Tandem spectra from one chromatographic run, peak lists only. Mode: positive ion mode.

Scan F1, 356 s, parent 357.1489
# Very strong [over 60%]
357.145
# Strong [25 to 60%]
171.100, 123.117, 289.028, 105.031, 163.080, 323.268
# Medium [5 to 25%]
172.132, 193.991, 234.157

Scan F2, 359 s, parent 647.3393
# Very strong [over 60%]
335.163, 331.206
# Strong [25 to 60%]
353.183, 302.055, 147.109, 479.295, 327.169, 333.168, 627.470, 389.265

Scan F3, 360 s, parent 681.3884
# Very strong [over 60%]
335.163
# Strong [25 to 60%]
253.209, 599.374, 443.288, 625.305, 368.332, 378.198, 160.001, 365.138, 503.101

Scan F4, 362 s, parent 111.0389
# Very strong [over 60%]
88.023
# Strong [25 to 60%]
97.028, 87.002, 79.019, 108.004, 100.034, 91.024, 92.941, 99.010, 77.010

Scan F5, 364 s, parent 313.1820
# Very strong [over 60%]
159.082, 116.083, 265.224, 149.131, 245.202, 162.095, 173.999, 303.203, 149.068
# Strong [25 to 60%]
311.220

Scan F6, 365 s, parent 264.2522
# Very strong [over 60%]
247.223
# Strong [25 to 60%]
107.072, 161.132
# Medium [5 to 25%]
107.955, 89.069, 261.157

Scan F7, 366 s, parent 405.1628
# Very strong [over 60%]
405.159
# Strong [25 to 60%]
369.141, 260.005, 388.155
# Medium [5 to 25%]
113.062, 144.072, 389.135, 387.147, 307.242, 277.997

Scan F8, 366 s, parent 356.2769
# Very strong [over 60%]
229.180, 105.040, 332.189, 149.131, 321.901, 289.921, 221.863, 197.077, 311.104, 279.088

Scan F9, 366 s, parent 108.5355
# Very strong [over 60%]
79.017, 106.032
# Medium [5 to 25%]
96.009

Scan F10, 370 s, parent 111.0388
# Very strong [over 60%]
91.027
# Strong [25 to 60%]
109.015, 99.016, 88.023, 96.023

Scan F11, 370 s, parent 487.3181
# Very strong [over 60%]
109.102, 163.025
# Strong [25 to 60%]
235.141, 263.246, 445.109, 116.015, 133.083, 354.261, 431.750, 193.128

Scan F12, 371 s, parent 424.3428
# Very strong [over 60%]
322.308
# Strong [25 to 60%]
424.342
# Medium [5 to 25%]
323.315, 357.144, 157.098, 179.150, 132.089, 355.242, 150.021, 156.056

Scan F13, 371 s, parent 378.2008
# Very strong [over 60%]
298.242, 147.118, 297.241
# Strong [25 to 60%]
121.103, 378.206, 245.146, 149.058, 356.668, 371.210, 189.113

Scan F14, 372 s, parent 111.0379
# Very strong [over 60%]
97.026, 109.040, 100.028, 111.039
# Medium [5 to 25%]
87.002

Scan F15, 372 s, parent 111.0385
# Very strong [over 60%]
88.025, 87.005, 99.014
# Strong [25 to 60%]
109.019, 100.034

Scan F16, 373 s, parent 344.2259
# Very strong [over 60%]
163.075
# Strong [25 to 60%]
309.207, 341.246, 164.085, 309.259, 138.908
# Medium [5 to 25%]
314.215, 246.255, 114.098, 209.064

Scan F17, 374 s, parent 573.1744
# Very strong [over 60%]
573.176
# Strong [25 to 60%]
96.050, 465.177, 293.214, 149.131, 239.141
# Medium [5 to 25%]
267.196, 443.790, 207.096, 371.180

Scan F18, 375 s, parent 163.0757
# Very strong [over 60%]
163.077, 105.033
# Medium [5 to 25%]
103.898, 106.038, 103.956

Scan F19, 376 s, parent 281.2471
# Very strong [over 60%]
245.223, 263.238, 125.133, 133.098, 125.157, 165.130, 171.139
# Strong [25 to 60%]
95.086, 113.072, 151.111

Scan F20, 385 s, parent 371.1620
# Very strong [over 60%]
83.087, 303.189, 337.205, 147.116, 349.284, 299.270, 129.052, 357.175, 255.944, 285.135

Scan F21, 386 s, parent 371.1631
# Very strong [over 60%]
371.162
# Medium [5 to 25%]
299.146, 369.156, 136.924, 269.266, 337.193, 289.204, 353.304, 233.075, 353.345

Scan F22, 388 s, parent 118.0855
# Very strong [over 60%]
118.085
# Medium [5 to 25%]
106.022

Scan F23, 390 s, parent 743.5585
# Very strong [over 60%]
117.091, 298.740, 175.129
# Strong [25 to 60%]
405.327, 201.045, 77.062, 126.102, 101.095, 134.123, 97.064

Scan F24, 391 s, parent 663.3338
# Very strong [over 60%]
663.330
# Medium [5 to 25%]
543.385, 605.095, 419.174, 365.149, 327.140, 383.214, 212.124, 544.375, 167.104

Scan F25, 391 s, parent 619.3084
# Very strong [over 60%]
619.306
# Strong [25 to 60%]
607.822, 617.459
# Medium [5 to 25%]
320.234, 347.677, 159.110, 161.130, 405.111, 227.219, 339.219

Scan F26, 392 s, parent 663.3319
# Very strong [over 60%]
663.337
# Strong [25 to 60%]
385.174, 543.387, 275.130, 208.969
# Medium [5 to 25%]
175.152, 353.173, 306.024, 536.338, 383.209

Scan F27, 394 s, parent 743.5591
# Very strong [over 60%]
173.152, 644.502, 117.090, 649.441, 231.195, 566.599
# Strong [25 to 60%]
277.245, 336.252, 114.087, 269.717

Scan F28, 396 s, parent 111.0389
# Very strong [over 60%]
100.018, 97.030, 79.016, 109.019, 88.021
# Strong [25 to 60%]
109.071

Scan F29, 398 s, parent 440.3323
# Very strong [over 60%]
140.067
# Strong [25 to 60%]
265.162, 357.231, 375.258, 141.071, 313.177, 145.100, 339.212, 395.158, 259.166

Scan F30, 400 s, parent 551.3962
# Very strong [over 60%]
542.874, 545.367, 543.377, 177.109
# Strong [25 to 60%]
133.084, 551.402, 536.126, 320.188, 102.068, 358.276

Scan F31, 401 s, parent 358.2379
# Very strong [over 60%]
163.077
# Strong [25 to 60%]
229.162, 105.044, 313.937, 341.211, 324.198, 247.111, 316.867, 321.206, 321.241

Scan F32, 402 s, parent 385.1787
# Very strong [over 60%]
385.176
# Medium [5 to 25%]
107.070, 369.255, 325.330, 221.192, 345.179, 175.117, 383.229, 349.276, 101.058

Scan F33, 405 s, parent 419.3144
# Very strong [over 60%]
318.196, 89.059, 133.086, 199.125, 410.807
# Strong [25 to 60%]
188.104, 243.152, 254.144, 221.139, 326.707

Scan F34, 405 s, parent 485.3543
# Very strong [over 60%]
485.349, 476.841, 385.181, 392.747
# Strong [25 to 60%]
287.685, 477.349, 243.158, 89.058, 221.143, 234.145

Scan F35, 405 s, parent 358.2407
# Very strong [over 60%]
163.075
# Strong [25 to 60%]
105.040, 245.952, 293.735, 341.215, 100.121, 253.207, 246.090, 340.237, 281.241

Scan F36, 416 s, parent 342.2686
# Very strong [over 60%]
342.272
# Medium [5 to 25%]
212.139, 276.941, 163.152, 139.114, 290.047, 104.072, 226.228, 273.261, 279.234

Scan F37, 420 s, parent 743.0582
# Very strong [over 60%]
115.112, 173.151, 117.093, 231.196, 269.721
# Strong [25 to 60%]
299.246, 327.757, 76.075, 298.744, 189.146

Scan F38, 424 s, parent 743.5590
# Very strong [over 60%]
173.154
# Strong [25 to 60%]
117.092, 115.112, 233.172, 175.130, 269.718, 298.743, 231.198, 347.279
# Medium [5 to 25%]
272.196

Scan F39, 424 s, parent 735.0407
# Very strong [over 60%]
117.089, 115.114
# Strong [25 to 60%]
107.965, 192.138, 174.157, 447.261, 277.066, 383.190, 587.201, 232.175

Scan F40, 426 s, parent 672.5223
# Very strong [over 60%]
672.524
# Strong [25 to 60%]
173.153, 655.495
# Medium [5 to 25%]
231.193, 165.088, 347.292, 652.574, 191.158, 116.109, 485.206

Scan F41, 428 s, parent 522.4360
# Very strong [over 60%]
145.122
# Medium [5 to 25%]
505.409, 217.180, 133.087, 289.237, 509.403, 233.173, 250.066, 290.241, 151.099

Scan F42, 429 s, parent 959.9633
# Very strong [over 60%]
959.974, 957.974, 738.767
# Strong [25 to 60%]
957.692, 408.368, 226.100, 250.909, 563.396, 341.265, 485.293

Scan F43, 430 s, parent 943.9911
# Very strong [over 60%]
943.999
# Strong [25 to 60%]
453.060, 413.359, 189.160, 446.232, 140.070, 313.050
# Medium [5 to 25%]
599.369, 399.307, 646.293

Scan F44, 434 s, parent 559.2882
# Very strong [over 60%]
559.287
# Medium [5 to 25%]
184.897, 283.145, 258.172, 183.179, 375.212, 243.127, 216.104, 228.134, 311.248

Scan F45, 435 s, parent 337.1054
# Very strong [over 60%]
337.105
# Strong [25 to 60%]
267.180, 167.089, 89.059, 135.004, 319.256, 316.195, 168.998, 201.087, 205.016

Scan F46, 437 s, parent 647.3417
# Very strong [over 60%]
647.340
# Strong [25 to 60%]
527.390
# Medium [5 to 25%]
265.114, 289.285, 217.189, 378.770, 173.103, 568.460, 528.385, 353.214

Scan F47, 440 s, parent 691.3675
# Very strong [over 60%]
691.368
# Medium [5 to 25%]
471.221, 571.503, 383.120, 552.535, 622.014, 367.238, 447.315, 518.335, 309.256

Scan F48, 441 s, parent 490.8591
# Very strong [over 60%]
115.076, 489.326, 384.236, 146.093, 199.133, 89.057, 436.534
# Strong [25 to 60%]
306.250, 243.145, 85.099

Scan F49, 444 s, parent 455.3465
# Very strong [over 60%]
446.836, 133.086, 89.058
# Strong [25 to 60%]
340.207, 329.304, 447.332, 353.234, 166.090, 178.116, 197.230

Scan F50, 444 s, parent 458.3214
# Very strong [over 60%]
133.086, 449.309, 241.150, 274.172, 308.239, 168.167, 351.192, 89.057, 197.135
# Strong [25 to 60%]
156.095

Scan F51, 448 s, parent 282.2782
# Very strong [over 60%]
282.276
# Strong [25 to 60%]
243.227, 100.073, 167.143, 97.064, 280.225, 142.120, 119.047, 123.113, 109.098

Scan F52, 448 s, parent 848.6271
# Very strong [over 60%]
848.622, 807.995
# Medium [5 to 25%]
89.069, 780.145, 813.111, 121.103, 441.979, 238.896, 238.033, 299.196

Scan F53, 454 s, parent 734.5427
# Very strong [over 60%]
173.154, 175.133, 117.091, 115.110
# Strong [25 to 60%]
291.216, 233.173, 174.157, 101.095, 231.193, 234.182

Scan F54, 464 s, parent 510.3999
# Very strong [over 60%]
510.397, 301.275, 117.094, 115.111, 233.168, 493.414
# Strong [25 to 60%]
116.116, 212.188, 231.196, 232.127

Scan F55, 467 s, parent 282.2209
# Very strong [over 60%]
282.221
# Medium [5 to 25%]
211.136, 271.719, 134.094, 131.084, 170.096, 210.124, 134.112, 153.124, 279.836

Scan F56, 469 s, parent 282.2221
# Very strong [over 60%]
282.220
# Medium [5 to 25%]
233.899, 165.167, 210.128, 142.124, 134.097, 165.924, 238.865, 211.127, 80.946

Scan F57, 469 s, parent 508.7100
# Very strong [over 60%]
115.114, 298.734, 174.159, 272.200, 175.132, 234.178, 199.206
# Strong [25 to 60%]
283.275, 273.175, 175.068

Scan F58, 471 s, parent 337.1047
# Very strong [over 60%]
337.106
# Strong [25 to 60%]
310.901, 139.114, 181.164, 241.138, 293.173, 321.316
# Medium [5 to 25%]
114.104
# Weak [up to 5%]
274.336

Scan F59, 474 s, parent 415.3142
# Very strong [over 60%]
146.110, 117.090, 175.132, 233.179
# Strong [25 to 60%]
354.407, 349.191, 123.042, 291.219, 285.272, 334.901

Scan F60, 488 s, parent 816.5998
# Very strong [over 60%]
816.599
# Strong [25 to 60%]
173.056, 87.052, 158.960, 516.653, 600.279, 686.989, 337.128, 799.503
# Medium [5 to 25%]
135.081

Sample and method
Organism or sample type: Homo sapiens
MS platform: maXis
Study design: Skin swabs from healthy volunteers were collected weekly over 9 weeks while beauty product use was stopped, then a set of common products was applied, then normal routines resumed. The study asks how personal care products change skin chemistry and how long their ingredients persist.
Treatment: personal products resumed
Material: skin swab, Armpit
Clinical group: healthy
Time: week 8
Method: C18 positive ESI, maXis Q-TOF
Project: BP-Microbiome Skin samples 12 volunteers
